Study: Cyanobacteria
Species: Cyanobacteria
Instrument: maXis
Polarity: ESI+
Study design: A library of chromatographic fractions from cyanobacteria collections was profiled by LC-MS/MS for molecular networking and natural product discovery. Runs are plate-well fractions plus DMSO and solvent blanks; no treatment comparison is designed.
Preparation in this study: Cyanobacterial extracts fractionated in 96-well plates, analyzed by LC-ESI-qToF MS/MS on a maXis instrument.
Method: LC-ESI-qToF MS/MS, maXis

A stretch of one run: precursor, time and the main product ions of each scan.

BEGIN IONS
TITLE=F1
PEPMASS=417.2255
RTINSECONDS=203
134.9935 49
159.0734 45
177.0089 46
184.0817 46
211.1312 55
215.1109 46
220.1017 51
246.1174 54
248.1730 45
256.0922 46
270.7426 45
283.0415 47
289.1378 120
290.1491 45
303.1566 130
339.0994 95
339.2198 54
357.2007 45
379.0997 45
415.2018 87
415.2431 93
417.2249 999
END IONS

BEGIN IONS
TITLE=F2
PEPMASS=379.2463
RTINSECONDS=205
127.0935 44
163.1136 41
169.0474 56
195.1746 41
197.0782 40
219.1020 67
222.1350 46
225.1577 40
227.2002 39
233.1193 46
238.1188 69
278.1459 50
289.1784 40
290.2557 39
300.0961 46
305.1333 56
309.2425 40
317.2123 43
325.2101 39
348.2179 40
377.2292 489
379.2437 999
END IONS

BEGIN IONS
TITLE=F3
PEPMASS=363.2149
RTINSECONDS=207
107.0468 17
117.0403 21
127.0755 28
148.0909 19
150.1104 18
163.1136 25
185.0984 16
242.1163 17
251.1989 54
259.9733 17
265.1408 49
269.2096 28
277.1130 18
281.1337 49
302.1857 18
309.6660 17
327.1324 17
329.1572 19
347.1485 24
361.1559 40
361.1974 49
363.2141 999
END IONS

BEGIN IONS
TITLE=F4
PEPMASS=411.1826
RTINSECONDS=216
91.0705 21
110.0698 21
207.1954 23
224.1501 21
267.1483 29
279.1237 22
283.1246 26
288.9544 24
290.1736 21
327.8382 25
331.1852 104
332.1908 30
333.2023 134
334.1978 38
339.1779 45
340.1789 26
342.8159 27
346.6812 22
373.1942 23
382.2606 22
409.1981 32
411.1802 999
END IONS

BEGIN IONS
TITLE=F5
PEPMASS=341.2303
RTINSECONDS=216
109.1029 87
147.0859 100
147.1236 94
155.1066 145
164.0856 88
165.1221 92
188.1157 90
193.1204 87
195.0935 88
211.1370 136
225.1494 87
240.1278 88
245.1873 92
265.1385 199
285.1005 90
293.2128 187
301.1719 87
305.2165 112
323.1945 90
323.2198 119
323.2598 90
341.2288 999
END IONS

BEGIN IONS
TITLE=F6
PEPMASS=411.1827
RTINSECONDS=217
144.0715 84
184.0682 94
270.1469 86
285.1649 99
291.0801 86
313.1887 95
325.1626 125
330.1890 89
333.2034 604
333.2846 89
334.2077 102
335.2109 155
339.1747 250
339.2186 91
356.0830 89
359.1994 104
375.2085 92
393.1948 120
400.1870 92
409.2103 240
409.2556 158
411.1794 999
END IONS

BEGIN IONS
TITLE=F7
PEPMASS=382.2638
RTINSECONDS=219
123.1246 139
157.0655 121
171.1133 118
195.0107 152
222.1054 124
253.1074 126
269.6992 142
280.1629 129
289.1482 152
302.0669 160
304.1628 172
304.6888 134
309.1706 175
310.1791 144
338.0653 134
340.1066 126
341.2380 129
343.1561 126
346.1896 121
379.2495 157
380.2476 999
382.2614 932
END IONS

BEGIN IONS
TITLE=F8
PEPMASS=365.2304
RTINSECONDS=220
163.1442 51
185.1852 52
195.1749 381
196.1713 108
225.1470 57
233.1575 50
239.1826 53
251.2003 174
253.2158 69
267.1265 62
269.2108 108
283.1923 49
287.2323 73
289.1784 119
290.1608 52
301.2211 52
323.7117 54
324.7473 61
363.1779 81
363.2099 98
363.2568 120
365.2288 999
END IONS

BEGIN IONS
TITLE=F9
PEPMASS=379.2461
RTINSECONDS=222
117.0489 40
131.0889 37
141.0702 40
180.1498 41
231.1408 45
245.1193 37
249.9885 46
255.1280 46
265.1433 40
279.1203 86
279.1603 50
294.2089 37
295.1450 43
298.1752 37
299.1968 45
309.1793 45
315.6978 37
319.1052 37
334.2117 37
340.1429 45
377.2284 751
379.2467 999
END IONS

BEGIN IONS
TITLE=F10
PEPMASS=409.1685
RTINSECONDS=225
97.0615 94
132.9893 92
164.1294 101
175.1208 90
227.9868 99
228.0980 111
234.2162 88
251.1353 144
253.1990 96
254.1690 88
269.1464 92
281.0743 187
293.2165 103
296.2094 94
315.3834 88
333.2054 450
355.1711 88
362.0984 99
373.1567 101
407.1989 141
407.2385 189
409.1649 999
END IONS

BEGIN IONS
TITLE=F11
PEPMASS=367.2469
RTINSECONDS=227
145.1029 75
146.0586 77
147.1189 97
193.0173 82
195.1728 177
220.1076 77
237.1921 89
239.1855 95
250.9617 82
254.1721 87
265.1296 84
267.0985 99
287.1623 149
287.1743 77
292.1519 94
321.1313 80
321.2027 100
323.1424 77
331.1862 527
332.1949 104
365.2291 785
367.2460 999
END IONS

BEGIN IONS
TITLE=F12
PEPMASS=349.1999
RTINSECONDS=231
107.0137 143
109.1198 87
123.1177 87
137.0941 101
163.1184 92
163.1464 91
172.9876 102
177.0878 119
186.1414 97
191.9623 86
194.1275 152
195.0963 94
215.0902 86
221.1120 127
233.1125 130
251.1238 241
273.1150 94
273.1825 135
331.1853 101
334.2348 102
347.2538 125
349.1972 999
END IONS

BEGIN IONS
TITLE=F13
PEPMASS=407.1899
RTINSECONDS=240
107.0859 88
117.0661 85
151.1534 86
155.1085 86
156.0419 85
159.0796 86
189.1248 86
235.1674 85
237.1489 97
262.3243 111
271.0538 81
281.0729 81
295.1417 107
328.0769 81
331.1874 999
332.1921 115
341.2278 143
349.3663 97
363.1256 83
378.2048 104
405.2602 159
407.1858 255
END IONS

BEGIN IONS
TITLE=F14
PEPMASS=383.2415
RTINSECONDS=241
156.0393 314
167.0049 43
169.0466 110
240.1326 198
263.1194 56
269.1377 122
272.1559 50
281.1361 541
282.1400 61
283.1456 56
291.1907 50
305.1320 51
305.1820 47
308.1689 47
326.1223 45
333.1684 47
356.7030 51
365.2271 153
366.2401 53
367.2350 50
381.2606 375
383.2406 999
END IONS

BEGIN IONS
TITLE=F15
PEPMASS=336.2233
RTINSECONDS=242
91.0585 222
107.0839 215
111.0452 199
117.0661 230
133.0995 207
137.0990 222
141.0688 222
165.0946 398
181.0003 230
184.0872 222
201.1389 246
209.1163 203
212.1642 242
218.1074 203
280.2093 195
287.1715 207
291.1820 207
317.2117 219
321.1466 254
331.9018 219
334.2083 406
336.2187 999
END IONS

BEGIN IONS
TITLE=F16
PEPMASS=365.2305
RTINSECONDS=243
119.0836 63
131.0873 65
139.0398 61
139.0726 61
159.1195 61
177.1543 65
195.1020 63
195.1687 107
237.1612 76
249.0984 65
258.1054 63
269.2108 67
275.1664 107
283.0143 65
287.1562 100
315.1867 84
318.1812 68
320.1473 76
325.2275 71
331.2345 61
363.2116 608
365.2315 999
END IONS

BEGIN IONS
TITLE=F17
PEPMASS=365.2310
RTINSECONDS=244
105.0689 81
143.0842 77
149.0563 84
213.1595 78
221.2280 77
229.1330 83
241.1532 91
243.1259 88
267.0546 84
277.2685 81
303.2379 81
317.2094 84
335.1728 95
336.2449 77
338.2185 91
345.2084 149
346.1991 88
349.2954 78
353.1670 83
363.1583 105
363.2156 539
365.2292 999
END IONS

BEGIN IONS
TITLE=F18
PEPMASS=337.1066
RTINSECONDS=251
133.0602 15
133.8442 13
136.0823 12
145.1003 13
151.1041 13
155.1429 16
163.7926 13
177.9763 16
183.1402 15
195.0963 13
206.1255 16
211.1417 13
235.1314 17
247.1264 12
251.1231 13
273.2036 13
291.2102 14
315.1317 19
319.1686 18
323.2134 13
335.2160 128
337.1038 999
END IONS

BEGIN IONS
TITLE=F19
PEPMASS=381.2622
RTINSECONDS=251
69.9216 65
111.0785 77
125.9939 65
133.0992 73
189.0888 82
207.1026 80
215.1455 65
238.1520 90
251.0748 66
291.2070 93
297.0965 84
304.2260 77
305.1988 68
311.2550 77
314.8527 68
333.1634 80
335.2634 76
354.2070 74
379.1780 84
379.2083 110
379.2450 246
381.2614 999
END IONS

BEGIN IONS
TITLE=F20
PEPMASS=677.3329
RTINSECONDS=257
105.0730 44
149.0587 43
279.1274 49
337.1045 948
338.1059 103
339.1055 54
349.1974 42
351.2152 80
353.1707 38
354.1761 42
361.2343 67
363.1263 51
363.2133 999
364.2176 108
365.2203 73
366.1387 51
366.2384 47
367.1726 52
383.1771 47
637.5450 49
675.2799 38
675.3824 50
END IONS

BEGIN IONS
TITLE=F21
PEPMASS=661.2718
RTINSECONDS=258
196.1069 70
278.1374 66
329.1420 124
331.1933 77
333.2117 68
334.0984 75
337.1049 999
338.1061 192
339.1157 67
345.1998 133
346.2048 98
347.1507 80
347.2173 97
349.1982 622
350.2004 132
351.2144 511
353.1679 95
353.2192 72
372.1420 67
399.0727 71
659.3680 68
661.2705 192
END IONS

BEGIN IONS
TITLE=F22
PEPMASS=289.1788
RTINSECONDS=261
105.0299 28
111.1169 18
131.0885 17
137.1359 20
147.0799 18
147.1176 17
151.1112 19
155.0808 19
161.0987 18
168.0299 17
173.0956 32
175.1492 19
187.1479 17
191.1440 17
193.1164 17
204.1499 19
223.1291 22
233.1595 17
240.2017 17
273.1826 22
277.1785 19
289.1763 999
END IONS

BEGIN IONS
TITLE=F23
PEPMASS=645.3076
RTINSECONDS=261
289.1754 35
329.1648 21
331.1870 282
332.1924 108
333.2008 113
334.2054 29
337.1037 999
337.2229 23
338.1093 172
339.1059 50
377.1993 30
END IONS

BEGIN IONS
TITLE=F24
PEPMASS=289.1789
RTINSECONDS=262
111.1162 14
124.1021 15
131.0817 26
134.1090 14
168.9237 14
171.1191 15
175.1118 28
184.0623 14
195.1050 16
211.0634 14
218.1302 15
221.1912 20
245.1892 23
247.1325 15
252.9164 16
269.1722 17
273.0488 14
273.1846 34
275.7356 17
287.1216 23
287.2106 16
289.1766 999
END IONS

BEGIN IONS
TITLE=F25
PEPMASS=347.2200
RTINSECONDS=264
109.1013 86
123.0868 103
147.1160 94
155.0885 92
179.1040 83
181.0563 86
209.0504 90
211.1245 79
231.1769 96
235.1549 83
267.1852 83
271.1157 98
289.1577 103
290.1840 83
291.2563 81
303.1823 85
316.1326 96
335.1398 85
345.1692 100
345.2027 511
345.2970 96
347.2206 999
END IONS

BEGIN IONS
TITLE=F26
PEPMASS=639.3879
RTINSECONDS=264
316.2246 26
330.6806 20
331.1870 999
332.1906 253
333.2019 218
334.2038 74
351.2115 27
353.1705 31
END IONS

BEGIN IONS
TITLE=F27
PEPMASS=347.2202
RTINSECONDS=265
121.1004 82
145.1038 78
149.1022 73
161.0511 82
165.0997 92
210.1340 72
211.1508 70
238.1924 105
239.2687 70
247.1082 72
249.1921 120
261.0766 72
267.1929 85
275.2179 72
282.1081 72
293.2096 101
302.1163 70
323.1537 88
341.1648 72
345.1569 81
345.2025 738
347.2208 999
END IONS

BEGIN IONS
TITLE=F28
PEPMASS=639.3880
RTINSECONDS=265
331.1884 999
332.1918 214
333.2021 192
334.2119 46
335.2052 21
END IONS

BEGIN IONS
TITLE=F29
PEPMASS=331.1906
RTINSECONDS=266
331.1891 999
END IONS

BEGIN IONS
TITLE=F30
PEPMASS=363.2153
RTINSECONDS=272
105.0688 70
140.1425 72
159.1170 76
161.0383 72
185.0440 75
203.1068 75
203.1363 106
235.1273 82
259.1691 92
261.1447 82
272.1751 70
276.1724 253
277.1655 96
299.2032 85
315.1594 164
329.0539 70
331.1801 73
345.2141 79
346.2071 182
361.1956 198
361.2330 999
363.2127 579
END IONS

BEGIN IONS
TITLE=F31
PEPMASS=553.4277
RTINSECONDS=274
125.0596 111
129.0718 124
133.0992 235
145.0985 239
147.1188 101
159.1169 180
168.0945 130
175.1457 132
185.1312 107
195.1129 134
235.1712 109
261.1077 126
317.2460 140
331.2567 132
340.2340 100
351.2714 119
365.2856 105
384.3139 109
517.3983 142
535.4142 122
539.2015 111
553.4254 999
END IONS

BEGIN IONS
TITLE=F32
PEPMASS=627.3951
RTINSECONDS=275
137.1032 68
173.0667 71
242.8833 81
315.1613 999
315.2903 75
316.1694 162
316.2239 103
317.2040 99
331.1838 159
333.1714 665
333.2039 585
334.1787 159
334.2020 106
336.1892 98
351.1830 324
352.1827 141
473.7789 73
507.2468 87
591.3723 107
609.3807 187
610.3885 83
627.4001 308
END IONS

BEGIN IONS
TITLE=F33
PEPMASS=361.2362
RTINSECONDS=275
169.1021 65
173.0509 66
199.0774 65
219.1248 60
234.0935 62
272.1089 59
276.1625 134
277.1484 56
278.1765 55
289.1773 55
291.1708 56
295.1297 73
303.1608 61
315.1555 222
316.1611 93
317.1518 102
320.1467 61
332.1219 62
345.1986 90
359.1569 87
359.2171 90
361.2312 999
END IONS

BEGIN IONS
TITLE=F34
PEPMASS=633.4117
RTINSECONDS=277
123.0756 72
133.0647 62
184.1191 62
238.9634 66
245.1592 66
249.1830 113
255.0925 61
297.0895 61
301.1408 60
307.1488 68
320.2432 69
335.1649 62
335.2487 65
337.1646 71
339.1896 999
340.1908 249
341.1229 62
341.1948 104
343.1907 165
351.1756 66
553.4215 87
596.2831 62
END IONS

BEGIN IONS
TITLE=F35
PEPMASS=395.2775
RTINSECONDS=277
117.0701 47
166.0186 50
193.0888 55
218.0833 52
235.2034 83
237.1027 52
276.7380 50
277.2235 49
299.2004 106
315.1501 81
316.1701 48
317.2074 999
318.2113 202
318.2518 56
319.2268 52
334.1491 88
365.1068 51
367.1556 48
393.1346 48
393.2132 75
393.2542 95
395.2786 200
END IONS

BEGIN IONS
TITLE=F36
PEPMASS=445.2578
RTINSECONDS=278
99.0755 81
147.0775 80
163.1107 76
171.0307 90
173.0773 81
252.1892 81
259.1070 83
266.1313 88
267.1713 93
315.1564 142
335.1577 80
352.1783 80
363.2194 85
367.2434 102
385.2383 100
397.2335 78
430.2521 78
442.2624 111
442.2987 99
443.1279 78
443.2055 100
445.2559 999
END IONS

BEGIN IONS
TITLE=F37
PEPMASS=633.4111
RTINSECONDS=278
169.1023 49
176.1490 45
212.0710 59
225.1225 55
263.1269 55
269.1122 87
316.1610 64
317.2038 68
318.2164 44
321.1819 117
322.1729 125
333.2058 69
334.0910 56
337.0997 89
339.1905 999
340.1909 309
341.1924 102
362.0180 45
393.2334 49
435.2285 48
442.2569 66
603.2825 49
END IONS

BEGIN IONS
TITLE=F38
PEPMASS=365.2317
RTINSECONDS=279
131.0818 43
139.0725 26
179.0266 26
179.1091 33
199.1057 26
221.1572 33
240.1031 27
276.1722 66
277.1322 29
277.2150 33
279.1535 29
295.1067 32
301.1737 52
319.1867 37
323.6750 32
327.1888 27
347.1801 37
362.2392 36
363.1245 28
363.2125 92
363.2476 154
365.2300 999
END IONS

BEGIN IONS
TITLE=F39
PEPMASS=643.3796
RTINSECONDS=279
165.0354 77
204.9954 61
223.0400 86
265.0512 70
305.1353 60
317.2151 85
329.1300 119
331.1346 999
332.1375 316
333.2013 179
347.2215 272
348.2191 113
349.1474 191
349.1899 72
351.1461 85
351.2764 64
352.1536 86
367.1751 130
608.3541 93
641.3220 89
641.3613 62
643.3752 83
END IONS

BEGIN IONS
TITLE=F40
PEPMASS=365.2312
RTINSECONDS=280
165.0865 58
221.1093 45
239.2774 35
267.1616 32
276.1647 60
278.1702 41
279.1636 32
291.1644 36
299.2513 32
301.1770 60
311.1170 31
315.1416 39
317.2090 36
326.7905 32
333.2097 65
339.1911 37
347.1819 58
348.1719 38
349.1758 86
363.2089 67
363.2480 105
365.2293 999
END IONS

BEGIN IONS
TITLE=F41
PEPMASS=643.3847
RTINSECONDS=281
109.1010 94
133.0625 94
251.0653 97
251.0902 130
260.0433 121
283.1082 102
315.1564 165
329.1255 152
331.1351 999
332.1379 372
333.1432 127
333.2056 366
334.2078 99
335.2112 119
347.1799 118
347.2169 393
348.2223 170
349.1469 247
350.1516 135
351.2558 99
625.3873 99
643.3865 173
END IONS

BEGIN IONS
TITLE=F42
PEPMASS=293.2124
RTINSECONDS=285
95.0900 65
107.0856 45
117.0679 96
131.0932 48
143.0885 50
160.1318 95
161.0961 51
163.1131 57
169.1254 53
170.1182 48
177.1619 47
195.1378 52
205.1235 50
223.8222 51
249.1866 205
251.2164 52
273.2165 67
275.1958 128
277.1187 57
277.2164 75
291.1950 225
293.2100 999
END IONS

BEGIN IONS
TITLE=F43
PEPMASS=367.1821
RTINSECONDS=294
91.0535 88
105.0708 94
129.0753 90
155.0835 86
161.0963 98
165.0892 104
187.0773 98
277.1721 102
288.1601 104
289.1711 94
291.1937 442
297.8552 108
308.9654 90
309.1928 88
311.0820 90
323.1634 108
324.1803 90
351.2281 102
365.1369 149
365.1755 100
365.2290 999
365.2775 90
END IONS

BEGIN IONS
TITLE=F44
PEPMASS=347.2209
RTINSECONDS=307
107.0836 26
185.0709 22
189.8448 25
195.1046 23
201.0792 31
207.1009 23
209.0905 28
215.0608 23
221.1537 22
235.2096 22
241.1930 22
246.1200 24
262.8622 22
277.1156 23
290.1803 26
303.2235 24
309.1472 30
325.1842 31
328.2058 22
331.2704 24
345.2082 30
347.2191 999
END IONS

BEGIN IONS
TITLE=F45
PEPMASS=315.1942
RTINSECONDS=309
62.9204 15
123.1288 18
142.9651 18
145.0405 16
159.1196 16
170.0121 17
182.0566 16
212.1002 18
225.1693 18
230.9530 16
240.1034 16
263.1078 15
269.0617 25
279.2289 17
280.1390 16
281.2327 16
292.0823 18
294.2120 16
312.8890 18
313.1769 43
313.2348 450
315.1927 999
END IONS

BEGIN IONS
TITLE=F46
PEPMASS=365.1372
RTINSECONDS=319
129.0709 74
140.1403 60
169.1028 72
195.0298 66
225.0839 71
238.0816 60
243.1010 72
252.9011 60
253.1227 70
291.1938 64
294.1233 62
295.1584 76
303.1862 63
318.2026 66
320.2045 62
321.2024 60
331.1706 74
342.6837 75
343.3951 86
363.1700 64
363.2514 135
365.1362 999
END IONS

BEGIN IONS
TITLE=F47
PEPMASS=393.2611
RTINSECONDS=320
109.0992 75
121.0990 78
165.0843 83
181.0029 95
187.0585 89
243.0144 77
263.0920 75
284.1106 81
306.1702 83
309.1668 88
315.1929 999
316.1948 269
319.2271 169
333.1513 130
344.1999 84
353.1559 80
353.2008 88
369.2157 89
376.2539 77
390.2287 95
391.2441 98
393.2597 281
END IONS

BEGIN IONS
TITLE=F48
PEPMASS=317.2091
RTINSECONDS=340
95.0892 59
109.0991 89
117.0703 55
137.0942 54
149.0563 53
151.1459 52
189.0425 68
217.2322 67
223.1474 53
223.1771 53
235.2039 172
241.9915 51
247.1706 57
258.1855 51
281.2413 131
285.0740 52
298.1853 67
301.2087 169
306.1874 64
307.7076 72
315.1926 999
317.2068 741
END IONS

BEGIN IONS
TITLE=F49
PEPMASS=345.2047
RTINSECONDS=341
105.0325 130
110.9717 63
153.0185 65
163.0751 999
164.0758 192
165.1047 60
167.0385 61
180.0482 60
210.0589 75
227.1549 60
247.0955 72
250.0733 68
295.1653 71
306.1107 87
315.1180 78
324.1196 86
325.2165 175
327.0219 61
328.2460 65
329.2492 79
343.2263 116
345.2028 93
END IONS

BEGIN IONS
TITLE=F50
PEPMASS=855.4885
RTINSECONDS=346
127.0821 76
249.2211 80
293.1650 84
302.1679 94
307.1470 116
308.1581 82
319.1441 86
365.1344 227
421.2309 84
454.0796 82
464.2377 92
475.3149 102
514.2467 82
517.0894 84
560.2321 102
627.2294 84
649.3574 82
770.3953 78
800.4348 104
828.4976 78
851.4249 88
855.4838 999
END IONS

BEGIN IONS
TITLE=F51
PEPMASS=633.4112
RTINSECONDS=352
119.0924 77
134.1024 70
178.1041 70
209.1399 72
330.1890 69
334.1720 64
337.1653 104
337.2128 88
339.1908 999
340.1915 352
341.1710 73
341.6863 69
347.1452 76
365.1328 340
366.1371 70
487.7749 76
490.2346 66
491.7786 68
551.7666 65
558.0206 65
613.4022 141
614.4142 112
END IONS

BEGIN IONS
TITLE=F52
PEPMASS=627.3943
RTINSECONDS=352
128.9647 86
135.1184 93
183.1405 79
221.0890 185
248.2326 82
275.2013 79
333.1733 999
334.1751 185
337.1032 82
339.1916 115
351.1835 412
352.1855 145
355.2197 86
359.2069 80
369.1899 246
383.2036 91
453.1474 100
519.2280 82
567.3870 94
624.4129 127
625.3502 430
627.3945 751
END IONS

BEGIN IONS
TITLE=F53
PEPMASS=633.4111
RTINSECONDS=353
145.0694 62
156.9880 62
157.1002 49
171.1117 49
193.8893 58
306.1423 50
325.1310 55
333.1707 61
334.1754 88
337.1788 64
337.2384 54
339.1906 999
340.1932 312
343.1963 79
365.1388 85
366.1407 82
396.1878 63
511.0881 50
543.4070 51
613.3990 56
614.4205 72
631.3901 73
END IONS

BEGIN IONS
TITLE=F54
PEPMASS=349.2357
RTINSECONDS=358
105.0668 48
144.9350 46
149.0343 61
154.0937 49
185.1009 54
205.1895 49
210.0905 78
235.0969 48
246.0734 56
266.0634 50
272.2803 58
284.1707 71
291.1613 56
309.1720 60
313.0686 48
317.6596 60
326.1758 65
331.1187 61
345.1602 67
347.1292 73
347.2213 50
349.2334 999
END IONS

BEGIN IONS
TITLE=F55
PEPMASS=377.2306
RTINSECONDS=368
97.0653 72
129.0686 81
134.0585 87
139.9330 86
190.1331 74
195.9480 82
205.1175 82
237.0386 82
279.1206 77
297.2273 81
301.1417 225
301.1895 87
302.1471 87
315.2238 82
321.2451 82
332.1843 72
333.1795 104
337.2015 74
358.2905 99
370.2132 87
374.2295 77
377.2289 999
END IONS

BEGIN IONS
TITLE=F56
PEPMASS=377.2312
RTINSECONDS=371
131.1183 33
157.0376 36
179.1039 31
181.0160 38
195.1381 39
223.1202 32
228.1938 31
235.2067 33
237.1121 32
267.0934 36
291.1475 34
299.1137 42
301.1376 174
311.1417 33
316.0192 38
345.1896 33
348.8971 40
357.6765 45
362.1848 38
375.1889 48
375.2555 180
377.2298 999
END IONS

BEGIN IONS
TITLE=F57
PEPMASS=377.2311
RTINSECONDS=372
123.0404 15
165.0483 16
173.1246 16
179.1039 15
185.1469 15
194.1219 15
211.1707 15
221.1153 17
252.9832 16
259.1701 26
289.0696 15
296.3219 17
300.8978 16
301.1415 76
302.1420 28
302.8149 15
307.2328 17
318.0923 16
328.1411 16
335.0814 19
375.2496 173
377.2305 999
END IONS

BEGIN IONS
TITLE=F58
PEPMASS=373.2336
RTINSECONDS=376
135.1138 250
137.0966 412
149.8495 261
157.0603 290
162.0731 285
163.9789 314
196.1210 267
217.1561 250
274.1875 604
277.1394 343
286.1336 267
293.2065 267
293.2334 302
302.6769 279
327.1186 273
330.1055 337
333.1756 267
341.2413 267
355.2272 296
359.2597 279
371.1754 395
373.2360 999
END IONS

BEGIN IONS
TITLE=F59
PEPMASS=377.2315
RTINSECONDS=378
99.0062 27
124.9485 25
184.0168 23
201.0258 19
214.1747 19
221.8737 22
230.0406 19
231.1346 19
249.1084 21
259.1714 33
259.2066 22
290.1783 30
301.1425 65
302.1402 23
312.2522 20
316.0690 19
319.3076 27
323.6503 24
336.2508 19
368.4309 22
375.2500 538
377.2294 999
END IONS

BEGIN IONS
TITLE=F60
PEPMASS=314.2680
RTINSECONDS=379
122.0930 494
149.0587 449
151.1091 460
211.2026 494
230.9621 415
231.9159 584
235.1305 415
239.1176 449
243.2034 550
251.1602 562
266.1447 472
273.0954 449
277.0630 550
285.1378 393
293.1684 584
296.2678 999
307.1492 427
308.1825 528
311.7003 674
312.3260 528
END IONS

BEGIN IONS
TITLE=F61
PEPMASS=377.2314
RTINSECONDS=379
147.0752 38
161.0988 52
169.1024 39
177.0139 35
179.0719 35
195.0908 40
213.0401 45
221.0087 35
224.1978 40
242.2079 35
248.1381 45
258.9149 38
276.1657 37
279.2335 36
301.1376 40
304.9694 40
334.2839 42
339.2986 37
351.1870 41
360.2216 50
375.2486 999
377.2277 945
END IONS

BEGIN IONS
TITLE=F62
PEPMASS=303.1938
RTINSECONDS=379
102.9579 48
151.0087 59
165.9905 51
167.0408 66
168.1539 56
173.0250 69
177.1251 65
228.2189 47
260.2809 83
268.1286 61
274.1288 76
274.1849 50
283.1790 73
293.1102 51
301.1304 48
301.1660 62
303.1937 999
END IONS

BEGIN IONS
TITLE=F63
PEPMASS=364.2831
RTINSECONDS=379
164.0679 248
164.1010 254
166.8351 264
178.1224 254
193.1428 269
208.1319 248
220.1693 328
221.1863 296
222.1457 481
222.1802 301
227.1187 359
233.1174 259
236.1578 259
237.0691 259
261.1646 454
262.1780 999
265.1393 476
266.1368 428
286.3106 428
332.1623 328
362.1898 238
362.2389 359
END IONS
